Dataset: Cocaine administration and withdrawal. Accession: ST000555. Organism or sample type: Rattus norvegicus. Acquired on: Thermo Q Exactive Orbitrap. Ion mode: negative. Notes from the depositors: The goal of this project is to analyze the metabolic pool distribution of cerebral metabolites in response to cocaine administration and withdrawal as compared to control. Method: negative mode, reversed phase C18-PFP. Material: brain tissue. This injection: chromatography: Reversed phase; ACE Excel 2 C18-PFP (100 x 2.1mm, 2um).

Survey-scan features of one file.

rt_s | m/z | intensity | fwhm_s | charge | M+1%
360 | 448.4 | 7.1e3 | 3 | - | -
360 | 971.6 | 6.5e3 | 2 | - | -
360 | 708.0 | 5.7e3 | 3 | - | -
360 | 187.1 | 5.5e3 | 8 | - | -
360 | 848.5 | 2.8e4 | 4 | - | -
360 | 634.8 | 2.8e4 | 16 | - | -
360 | 783.3 | 2.1e4 | 1 | - | -
360 | 435.3 | 1.6e4 | 3 | - | -
360 | 922.0 | 1.5e4 | 7 | - | -
360 | 835.6 | 1.4e4 | 2 | 1 | 38
360 | 364.5 | 1.4e4 | 5 | - | -
360 | 603.5 | 1.3e4 | 9 | 1 | 50
360 | 919.7 | 1.1e4 | 3 | - | -
360 | 934.7 | 7.2e3 | 7 | - | -
360 | 949.1 | 6.7e3 | 3 | - | -
360 | 780.7 | 6.5e3 | 2 | - | -
360 | 423.6 | 6.3e3 | 5 | - | -
360 | 704.7 | 6.2e3 | 6 | - | -
360 | 341.1 | 5.9e3 | 4 | - | -
360 | 406.5 | 5.5e3 | 6 | - | -
360 | 659.8 | 2.1e4 | 6 | - | -
360 | 643.0 | 1.1e4 | 2 | - | -
360 | 679.1 | 1.0e4 | 9 | - | -
360 | 302.4 | 8.9e3 | 11 | - | -
360 | 127.1 | 8.2e3 | 7 | - | -
360 | 969.5 | 8.2e3 | 5 | - | -
360 | 701.8 | 7.8e3 | 13 | - | -
361 | 658.7 | 2.7e4 | 8 | - | -
361 | 447.5 | 2.3e4 | 33 | - | -
361 | 879.8 | 1.1e4 | 4 | - | -
361 | 679.8 | 8.9e3 | 6 | - | -
361 | 763.8 | 8.1e3 | 10 | - | -
361 | 465.5 | 7.2e3 | 2 | - | -
361 | 756.7 | 5.6e3 | 5 | - | -
361 | 609.6 | 5.5e3 | 2 | - | -
361 | 990.2 | 2.6e4 | 7 | 1 | 40
361 | 393.4 | 2.5e4 | 5 | - | -
361 | 654.5 | 2.3e4 | 18 | - | -
361 | 670.7 | 1.9e4 | 21 | - | -
361 | 628.6 | 1.2e4 | 7 | - | -
361 | 677.7 | 1.0e4 | 5 | - | -
362 | 682.5 | 2.4e4 | 3 | - | -
362 | 989.6 | 2.1e4 | 6 | - | -
362 | 804.3 | 2.0e4 | 9 | - | -
362 | 595.4 | 1.3e4 | 3 | 1 | 54
362 | 846.4 | 1.2e4 | 5 | - | -
362 | 945.9 | 1.1e4 | 3 | - | -
362 | 826.5 | 9.4e3 | 4 | - | -
362 | 607.6 | 7.1e3 | 9 | - | -
362 | 871.1 | 6.7e3 | 3 | - | -
362 | 325.3 | 2.7e4 | 3 | 1 | 32
362 | 912.3 | 1.6e4 | 2 | - | -
362 | 921.6 | 1.6e4 | 2 | - | -
362 | 911.5 | 1.1e4 | 3 | - | -
362 | 685.8 | 9.3e3 | 8 | - | -
362 | 798.4 | 8.3e3 | 13 | - | -
362 | 229.0 | 7.6e3 | 4 | - | -
362 | 703.1 | 7.0e3 | 7 | - | -
362 | 328.3 | 6.2e3 | 7 | - | -
362 | 644.7 | 6.1e3 | 2 | - | -
362 | 727.6 | 5.8e3 | 9 | - | -
363 | 901.3 | 2.9e4 | 10 | - | -
363 | 824.1 | 2.8e4 | 8 | - | -
363 | 900.3 | 2.7e4 | 3 | - | -
363 | 931.3 | 1.7e4 | 23 | - | -
363 | 880.6 | 1.6e4 | 2 | - | -
363 | 906.5 | 1.5e4 | 4 | 1 | 88
363 | 783.9 | 1.4e4 | 3 | - | -
363 | 394.5 | 1.2e4 | 8 | - | -
363 | 663.8 | 1.2e4 | 7 | - | -
363 | 882.6 | 1.1e4 | 2 | - | -
363 | 629.5 | 9.8e3 | 9 | - | -
363 | 767.6 | 9.0e3 | 6 | - | -
363 | 786.0 | 8.6e3 | 5 | - | -
363 | 638.5 | 7.4e3 | 6 | - | -
363 | 613.6 | 7.2e3 | 5 | 1 | 52
363 | 693.3 | 7.2e3 | 3 | - | -
363 | 726.6 | 6.3e3 | 4 | - | -
363 | 625.4 | 3.0e4 | 5 | - | -
363 | 507.5 | 2.1e4 | 4 | 1 | 44
363 | 845.5 | 2.1e4 | 5 | - | -
363 | 298.4 | 1.5e4 | 3 | - | -
363 | 854.3 | 1.5e4 | 6 | - | -
363 | 888.0 | 1.5e4 | 6 | - | -
363 | 945.3 | 1.4e4 | 3 | 1 | 89
363 | 973.7 | 1.3e4 | 5 | - | -
363 | 676.7 | 1.3e4 | 4 | - | -
363 | 852.5 | 8.8e3 | 14 | - | -
363 | 720.7 | 8.5e3 | 2 | - | -
363 | 828.0 | 8.2e3 | 2 | - | -
363 | 669.1 | 7.6e3 | 8 | - | -
363 | 592.6 | 6.3e3 | 3 | - | -
363 | 476.5 | 5.5e3 | 4 | - | -
364 | 806.9 | 2.0e4 | 3 | - | -
364 | 683.3 | 2.0e4 | 5 | - | -
364 | 853.8 | 2.0e4 | 4 | - | -
364 | 404.4 | 1.8e4 | 11 | - | -
364 | 954.3 | 1.3e4 | 6 | - | -
364 | 959.6 | 9.9e3 | 2 | - | -
364 | 962.7 | 9.4e3 | 7 | - | -
364 | 826.1 | 8.8e3 | 5 | - | -
364 | 373.5 | 8.8e3 | 3 | - | -
364 | 250.4 | 8.3e3 | 10 | - | -
364 | 950.7 | 7.3e3 | 2 | - | -
364 | 609.3 | 7.2e3 | 2 | - | -
364 | 273.1 | 5.8e3 | 3 | - | -
364 | 724.6 | 5.6e3 | 8 | - | -
364 | 755.7 | 5.5e3 | 6 | - | -
364 | 914.2 | 3.2e4 | 3 | - | -
364 | 801.4 | 1.9e4 | 6 | - | -
364 | 819.3 | 1.6e4 | 2 | - | -
364 | 921.4 | 1.6e4 | 5 | - | -
364 | 952.1 | 1.4e4 | 3 | 1 | 86
364 | 814.5 | 1.1e4 | 3 | - | -
364 | 398.4 | 1.1e4 | 5 | - | -
364 | 910.6 | 1.1e4 | 3 | - | -
364 | 871.5 | 1.1e4 | 5 | - | -
364 | 982.6 | 1.0e4 | 6 | - | -
364 | 849.4 | 9.7e3 | 11 | - | -
364 | 357.3 | 7.8e3 | 3 | - | -
364 | 723.5 | 7.0e3 | 5 | - | -
364 | 159.0 | 5.5e3 | 16 | - | -
364 | 682.8 | 2.2e4 | 11 | - | -
364 | 879.6 | 2.2e4 | 6 | - | -
364 | 329.3 | 2.0e4 | 5 | - | -
364 | 945.0 | 1.6e4 | 5 | - | -
364 | 684.7 | 1.4e4 | 11 | - | -
364 | 626.5 | 1.2e4 | 5 | - | -
364 | 788.5 | 1.1e4 | 4 | - | -
364 | 940.1 | 1.0e4 | 5 | - | -
364 | 667.7 | 9.2e3 | 11 | - | -
364 | 933.2 | 7.4e3 | 6 | - | -
364 | 604.8 | 6.2e3 | 4 | - | -
365 | 681.6 | 1.4e4 | 5 | - | -
365 | 267.3 | 1.3e4 | 3 | - | -
365 | 680.6 | 1.2e4 | 2 | - | -
365 | 881.0 | 1.1e4 | 6 | - | -
365 | 994.9 | 1.1e4 | 12 | - | -
365 | 868.3 | 1.0e4 | 11 | - | -
365 | 955.5 | 9.6e3 | 4 | - | -
365 | 967.8 | 9.2e3 | 3 | - | -
365 | 870.1 | 7.2e3 | 3 | - | -
365 | 935.0 | 6.7e3 | 6 | - | -
365 | 527.5 | 6.1e3 | 4 | - | -
365 | 641.7 | 5.9e3 | 4 | - | -
365 | 672.2 | 1.8e4 | 10 | - | -
365 | 825.1 | 1.6e4 | 5 | - | -
365 | 669.6 | 1.2e4 | 5 | - | -
365 | 472.4 | 1.0e4 | 3 | - | -
365 | 908.2 | 9.8e3 | 5 | - | -
365 | 405.4 | 9.0e3 | 9 | - | -
365 | 630.8 | 8.4e3 | 11 | - | -
365 | 787.5 | 8.3e3 | 7 | - | -
365 | 299.3 | 7.9e3 | 5 | - | -
365 | 343.3 | 7.8e3 | 10 | - | -
365 | 975.7 | 7.7e3 | 4 | - | -
365 | 522.6 | 7.5e3 | 7 | - | -
365 | 784.4 | 7.1e3 | 3 | - | -
365 | 983.3 | 7.0e3 | 5 | - | -
365 | 406.3 | 6.9e3 | 9 | - | -
366 | 660.0 | 2.6e4 | 6 | - | -
366 | 914.6 | 2.5e4 | 5 | - | -
366 | 351.4 | 1.4e4 | 6 | - | -
366 | 804.7 | 1.4e4 | 8 | - | -
366 | 880.5 | 1.4e4 | 7 | - | -
366 | 647.7 | 1.3e4 | 13 | - | -
366 | 981.6 | 1.3e4 | 9 | - | -
366 | 906.1 | 1.2e4 | 5 | - | -
366 | 778.4 | 1.2e4 | 6 | - | -
366 | 616.8 | 1.1e4 | 3 | - | -
366 | 677.3 | 1.0e4 | 2 | - | -
366 | 851.5 | 8.8e3 | 6 | - | -
366 | 836.7 | 8.6e3 | 2 | - | -
366 | 887.4 | 8.1e3 | 6 | - | -
366 | 738.7 | 6.5e3 | 4 | - | -
366 | 701.5 | 6.4e3 | 5 | - | -
366 | 242.4 | 6.1e3 | 3 | - | -
366 | 640.0 | 6.0e3 | 4 | - | -
366 | 978.3 | 2.9e4 | 9 | - | -
366 | 659.7 | 2.8e4 | 9 | - | -
366 | 636.0 | 1.2e4 | 18 | - | -
366 | 971.6 | 1.1e4 | 7 | 1 | 97
366 | 362.5 | 1.1e4 | 4 | - | -
366 | 581.7 | 8.7e3 | 4 | - | -
366 | 639.0 | 8.2e3 | 4 | - | -
366 | 421.4 | 7.6e3 | 4 | - | -
366 | 664.7 | 6.8e3 | 3 | - | -
366 | 994.2 | 6.6e3 | 7 | - | -
366 | 785.3 | 6.3e3 | 3 | - | -
366 | 825.8 | 6.1e3 | 2 | - | -
366 | 765.7 | 5.7e3 | 4 | - | -
366 | 322.4 | 5.6e3 | 6 | - | -
367 | 658.9 | 2.8e4 | 10 | - | -
367 | 415.1 | 1.9e4 | 7 | - | -
367 | 662.8 | 1.9e4 | 9 | 1 | 43
367 | 685.3 | 1.1e4 | 8 | - | -
367 | 927.9 | 1.1e4 | 3 | - | -
367 | 592.8 | 1.0e4 | 2 | - | -
367 | 708.7 | 9.3e3 | 5 | - | -
367 | 907.4 | 9.2e3 | 6 | - | -
367 | 523.5 | 8.7e3 | 16 | - | -
367 | 909.3 | 8.7e3 | 5 | - | -
367 | 391.3 | 7.7e3 | 2 | - | -
367 | 448.5 | 7.0e3 | 10 | - | -
367 | 621.1 | 6.9e3 | 4 | - | -
367 | 585.6 | 6.5e3 | 4 | - | -
367 | 282.4 | 3.0e4 | 16 | - | -
367 | 297.3 | 2.3e4 | 5 | - | -
367 | 882.1 | 1.6e4 | 5 | - | -
367 | 370.9 | 1.6e4 | 3 | - | -
367 | 958.2 | 1.5e4 | 6 | 1 | 86
367 | 865.7 | 9.6e3 | 2 | - | -
367 | 859.3 | 9.5e3 | 4 | - | -
367 | 373.1 | 8.7e3 | 4 | - | -
367 | 606.7 | 8.1e3 | 9 | - | -
367 | 911.1 | 7.9e3 | 6 | - | -
367 | 703.7 | 7.0e3 | 5 | - | -
367 | 943.0 | 5.9e3 | 9 | - | -
368 | 888.7 | 3.0e4 | 6 | - | -
368 | 913.2 | 2.1e4 | 9 | - | -
368 | 774.7 | 2.0e4 | 14 | - | -
368 | 789.5 | 1.7e4 | 10 | - | -
368 | 918.3 | 1.7e4 | 5 | - | -
368 | 770.7 | 1.6e4 | 6 | - | -
368 | 709.6 | 1.2e4 | 8 | - | -
368 | 884.1 | 1.1e4 | 3 | 1 | 71
368 | 827.4 | 7.5e3 | 4 | - | -
368 | 356.4 | 7.1e3 | 7 | - | -
368 | 784.8 | 6.9e3 | 8 | - | -
368 | 993.4 | 6.6e3 | 5 | - | -
368 | 721.4 | 5.5e3 | 4 | - | -
368 | 915.3 | 2.6e4 | 6 | - | -
368 | 742.7 | 1.7e4 | 4 | - | -
368 | 897.9 | 1.5e4 | 5 | - | -
368 | 802.2 | 1.4e4 | 11 | - | -
368 | 999.7 | 1.2e4 | 4 | - | -
368 | 868.6 | 9.3e3 | 2 | - | -
368 | 355.2 | 9.0e3 | 4 | - | -
368 | 756.9 | 6.6e3 | 3 | - | -
368 | 335.3 | 6.0e3 | 3 | - | -
368 | 845.1 | 5.6e3 | 4 | - | -
369 | 805.6 | 3.4e4 | 4 | - | -
369 | 661.8 | 2.1e4 | 10 | - | -
369 | 866.3 | 1.6e4 | 4 | 1 | 53
369 | 393.2 | 1.5e4 | 4 | - | -
369 | 977.3 | 1.4e4 | 3 | - | -
369 | 681.9 | 1.1e4 | 4 | - | -
369 | 984.3 | 1.1e4 | 2 | - | -
369 | 780.4 | 1.1e4 | 10 | - | -
369 | 712.5 | 1.1e4 | 6 | - | -
369 | 991.2 | 7.4e3 | 3 | - | -
369 | 374.2 | 6.9e3 | 3 | - | -
369 | 394.9 | 5.8e3 | 3 | - | -
369 | 561.6 | 3.7e4 | 6 | 1 | 39
369 | 947.3 | 2.5e4 | 4 | - | -
369 | 537.6 | 2.2e4 | 8 | - | -
369 | 888.4 | 2.2e4 | 8 | - | -
369 | 855.5 | 1.9e4 | 8 | - | -
369 | 952.3 | 1.5e4 | 4 | 1 | 55
369 | 378.9 | 1.3e4 | 2 | - | -
369 | 776.9 | 8.5e3 | 6 | - | -
369 | 305.3 | 2.8e4 | 3 | 1 | 34
369 | 758.5 | 2.5e4 | 6 | - | -
369 | 989.1 | 2.4e4 | 5 | - | -
369 | 916.3 | 1.9e4 | 10 | 1 | 74
369 | 884.6 | 1.3e4 | 2 | - | -
369 | 964.7 | 1.1e4 | 4 | - | -
369 | 304.5 | 1.1e4 | 3 | - | -
369 | 465.4 | 1.1e4 | 3 | - | -
369 | 778.1 | 1.1e4 | 5 | - | -
369 | 676.8 | 1.0e4 | 6 | 1 | 47
369 | 354.3 | 7.9e3 | 7 | - | -
369 | 722.6 | 7.6e3 | 13 | - | -
369 | 324.4 | 7.4e3 | 2 | - | -
369 | 955.1 | 6.3e3 | 3 | - | -
369 | 591.6 | 5.6e3 | 10 | - | -
370 | 927.3 | 3.4e4 | 8 | - | -
370 | 905.2 | 3.3e4 | 7 | - | -
370 | 901.0 | 2.9e4 | 7 | - | -
370 | 715.7 | 2.3e4 | 12 | - | -
370 | 946.8 | 2.1e4 | 4 | 1 | 73
370 | 892.1 | 2.1e4 | 9 | - | -
370 | 311.4 | 1.3e4 | 4 | - | -
370 | 757.9 | 1.3e4 | 3 | - | -
370 | 999.0 | 1.2e4 | 4 | - | -
370 | 423.0 | 1.0e4 | 5 | - | -
370 | 780.8 | 9.4e3 | 10 | - | -
370 | 970.4 | 8.2e3 | 8 | - | -
370 | 811.7 | 7.1e3 | 9 | - | -
370 | 785.8 | 6.6e3 | 5 | - | -
370 | 477.7 | 6.3e3 | 2 | - | -
370 | 615.7 | 6.2e3 | 5 | - | -
370 | 394.3 | 6.1e3 | 3 | - | -
370 | 379.5 | 6.0e3 | 4 | - | -
370 | 583.5 | 2.7e4 | 4 | 1 | 57
370 | 771.6 | 1.1e4 | 8 | - | -
370 | 871.8 | 1.1e4 | 3 | - | -
370 | 919.4 | 1.1e4 | 2 | 1 | 59
370 | 882.6 | 1.0e4 | 6 | - | -
370 | 788.7 | 9.7e3 | 6 | - | -
370 | 608.8 | 7.6e3 | 9 | - | -
370 | 853.3 | 7.5e3 | 3 | - | -
370 | 870.5 | 7.2e3 | 6 | - | -
370 | 407.3 | 6.7e3 | 6 | - | -
370 | 765.4 | 6.2e3 | 12 | - | -
370 | 690.7 | 5.9e3 | 14 | - | -
370 | 479.7 | 5.8e3 | 4 | - | -
371 | 800.1 | 2.6e4 | 14 | - | -
371 | 912.2 | 1.9e4 | 5 | 1 | 84
371 | 931.1 | 1.7e4 | 5 | - | -
371 | 806.5 | 1.7e4 | 8 | - | -
371 | 977.7 | 1.6e4 | 6 | - | -
371 | 956.2 | 1.5e4 | 8 | - | -
371 | 975.2 | 8.5e3 | 11 | - | -
371 | 381.5 | 8.1e3 | 7 | - | -
371 | 749.6 | 7.7e3 | 3 | - | -
371 | 779.3 | 7.4e3 | 14 | - | -
371 | 652.1 | 5.9e3 | 6 | - | -
371 | 865.3 | 3.4e4 | 5 | - | -
371 | 914.2 | 2.5e4 | 8 | - | -
371 | 441.4 | 2.2e4 | 3 | 1 | 31
371 | 896.4 | 1.8e4 | 12 | - | -
371 | 699.5 | 1.6e4 | 6 | - | -
371 | 820.9 | 1.5e4 | 6 | - | -
371 | 762.8 | 1.3e4 | 5 | - | -
371 | 982.2 | 1.3e4 | 5 | - | -
371 | 752.9 | 1.3e4 | 14 | - | -
371 | 970.0 | 1.3e4 | 5 | - | -
371 | 637.1 | 1.2e4 | 17 | 1 | 53
371 | 617.6 | 9.8e3 | 8 | - | -
371 | 736.7 | 6.3e3 | 3 | - | -
371 | 166.4 | 5.7e3 | 5 | - | -
372 | 425.4 | 1.9e4 | 3 | 1 | 37
372 | 843.2 | 1.7e4 | 4 | - | -
372 | 899.4 | 1.6e4 | 10 | - | -
372 | 719.6 | 1.6e4 | 5 | - | -
372 | 657.6 | 1.5e4 | 4 | - | -
372 | 872.7 | 1.4e4 | 7 | - | -
372 | 898.3 | 1.3e4 | 3 | - | -
372 | 955.8 | 1.2e4 | 3 | - | -
372 | 775.4 | 1.1e4 | 3 | 1 | 62
372 | 843.7 | 1.1e4 | 5 | - | -
372 | 710.5 | 1.0e4 | 16 | 1 | 64
372 | 619.7 | 9.1e3 | 3 | - | -
372 | 796.7 | 8.7e3 | 2 | - | -
372 | 987.9 | 8.5e3 | 2 | - | -
372 | 934.5 | 8.2e3 | 6 | - | -
372 | 751.4 | 7.9e3 | 2 | - | -
372 | 953.9 | 7.7e3 | 4 | - | -
372 | 803.1 | 6.9e3 | 5 | - | -
372 | 933.3 | 6.4e3 | 3 | - | -
372 | 613.6 | 5.7e3 | 3 | - | -
372 | 938.2 | 2.5e4 | 10 | - | -
372 | 940.4 | 1.5e4 | 16 | - | -
372 | 972.1 | 1.5e4 | 5 | - | -
372 | 928.3 | 1.3e4 | 5 | - | -
372 | 784.3 | 1.2e4 | 4 | - | -
372 | 673.6 | 1.1e4 | 6 | - | -
372 | 631.2 | 1.0e4 | 3 | - | -
372 | 670.5 | 9.4e3 | 3 | - | -
372 | 892.9 | 9.0e3 | 3 | - | -
372 | 845.6 | 6.7e3 | 3 | - | -
372 | 373.4 | 6.4e3 | 7 | - | -
372 | 521.7 | 6.2e3 | 3 | - | -
372 | 770.1 | 5.7e3 | 5 | - | -
372 | 219.2 | 5.7e3 | 13 | - | -
373 | 902.4 | 3.2e4 | 7 | - | -
373 | 900.1 | 2.7e4 | 7 | - | -
373 | 900.6 | 2.2e4 | 3 | - | -
373 | 973.6 | 2.1e4 | 5 | 1 | 64
373 | 885.6 | 2.1e4 | 6 | 1 | 75
373 | 481.4 | 1.7e4 | 7 | - | -
373 | 689.7 | 1.7e4 | 7 | - | -
373 | 878.2 | 1.7e4 | 4 | - | -
373 | 957.2 | 1.6e4 | 4 | - | -
373 | 906.3 | 1.6e4 | 3 | - | -
373 | 842.4 | 1.5e4 | 4 | - | -
373 | 792.6 | 1.5e4 | 10 | - | -
373 | 868.2 | 1.4e4 | 2 | - | -
373 | 859.6 | 1.1e4 | 6 | - | -
373 | 671.1 | 9.5e3 | 5 | - | -
373 | 850.7 | 7.9e3 | 5 | - | -
373 | 893.5 | 7.3e3 | 8 | - | -
373 | 781.7 | 6.9e3 | 9 | - | -
373 | 852.4 | 6.9e3 | 5 | - | -
373 | 693.8 | 6.6e3 | 5 | - | -
373 | 827.1 | 5.8e3 | 7 | - | -
373 | 708.4 | 5.6e3 | 7 | - | -
373 | 903.6 | 3.6e4 | 2 | - | -
373 | 833.6 | 3.5e4 | 4 | 1 | 54
373 | 398.8 | 1.9e4 | 3 | - | -
373 | 958.6 | 1.9e4 | 4 | 1 | 62
373 | 966.2 | 1.9e4 | 4 | 1 | 52
373 | 354.9 | 1.6e4 | 4 | - | -
373 | 856.5 | 1.6e4 | 4 | - | -
373 | 995.9 | 1.6e4 | 4 | 1 | 65
373 | 991.7 | 1.3e4 | 4 | - | -
373 | 650.7 | 1.0e4 | 5 | - | -
373 | 848.6 | 1.0e4 | 5 | - | -
373 | 770.8 | 9.4e3 | 5 | - | -
